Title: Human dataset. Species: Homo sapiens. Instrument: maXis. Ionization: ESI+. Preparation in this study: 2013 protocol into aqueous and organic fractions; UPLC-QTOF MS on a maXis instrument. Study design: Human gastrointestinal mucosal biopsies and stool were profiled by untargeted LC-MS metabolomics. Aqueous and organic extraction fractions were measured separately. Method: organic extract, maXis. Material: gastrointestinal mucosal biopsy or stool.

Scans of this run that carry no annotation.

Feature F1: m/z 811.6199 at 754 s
104.114 4
146.987 16
184.078 100
184.107 4
185.081 7
208.003 14
502.341 4
526.335 3
605.563 7
627.544 6
628.549 7
629.557 4
748.508 4
751.540 5
806.591 4
808.596 8
809.593 9
811.619 10

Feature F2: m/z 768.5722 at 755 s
109.104 3
119.088 3
121.105 3
125.002 3
131.088 3
133.103 3
184.077 100
185.080 6
203.183 6
204.187 3
330.286 8
341.311 37
342.315 7
361.281 3
482.332 3
627.547 71
628.551 45
629.555 11

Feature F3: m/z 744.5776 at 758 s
97.102 3
109.105 6
111.119 5
121.106 5
135.120 10
149.137 4
163.153 4
184.080 38
247.249 6
265.261 16
266.262 3
308.306 11
309.310 3
339.300 13
601.531 3
603.554 100
604.557 49
605.560 12

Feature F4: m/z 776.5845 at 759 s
53.024 7
95.093 7
125.005 15
146.985 8
184.079 100
185.085 18
201.168 10
294.325 15
385.286 57
386.286 14
387.297 13
388.302 12
392.308 15
575.524 8
597.512 12
635.557 11
773.621 9
774.617 10

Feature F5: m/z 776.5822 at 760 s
119.089 6
121.104 6
131.093 6
173.136 9
184.080 66
185.081 12
294.321 11
307.310 10
310.344 6
355.308 7
385.286 100
386.292 28
387.295 11
388.299 7
392.302 20
393.320 9
597.506 6
773.616 10

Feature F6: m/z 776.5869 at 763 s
119.091 12
135.123 12
145.104 9
148.127 8
155.199 9
157.105 11
184.080 91
185.085 11
203.189 9
385.288 100
386.293 14
387.299 16
392.303 21
393.307 8
575.528 8
635.554 9
721.500 10
773.612 8

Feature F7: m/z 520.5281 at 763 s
104.109 7
143.118 7
176.972 7
189.018 8
201.098 7
252.279 11
262.254 5
263.982 6
264.280 100
265.282 15
265.774 8
266.280 5
282.294 20
305.164 8
349.299 6
458.356 6
464.314 6
465.340 6

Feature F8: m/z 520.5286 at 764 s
95.090 3
126.055 3
131.938 3
151.157 4
211.209 3
236.244 3
247.252 3
252.279 10
253.282 7
256.323 3
264.278 100
265.283 16
266.286 3
282.290 12
282.341 4
283.293 3
502.504 3
520.535 3

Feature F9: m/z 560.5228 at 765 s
105.006 5
169.063 4
214.129 4
244.186 4
263.121 3
273.191 5
273.218 4
297.150 3
298.327 3
333.205 4
343.273 5
347.225 3
473.467 4
516.460 4
541.346 5
541.457 4
558.575 3
560.523 100

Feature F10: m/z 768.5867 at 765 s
120.971 10
126.833 6
164.013 22
183.950 5
184.080 100
267.276 7
269.239 5
341.319 13
342.312 7
603.558 11
625.536 16
626.546 12
627.559 41
628.557 16
629.576 10
723.524 8
724.528 7
766.561 7

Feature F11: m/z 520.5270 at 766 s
202.249 1
236.246 3
252.276 14
253.280 3
257.281 1
264.277 100
265.281 22
266.285 3
282.290 16
283.289 5
490.502 1
520.526 3

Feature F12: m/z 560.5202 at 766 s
133.102 2
184.086 2
214.992 2
267.120 2
274.252 3
275.218 3
295.131 2
321.213 2
347.279 4
363.178 2
400.296 2
489.278 2
502.366 3
517.398 2
543.519 2
553.931 2
558.403 2
560.520 100
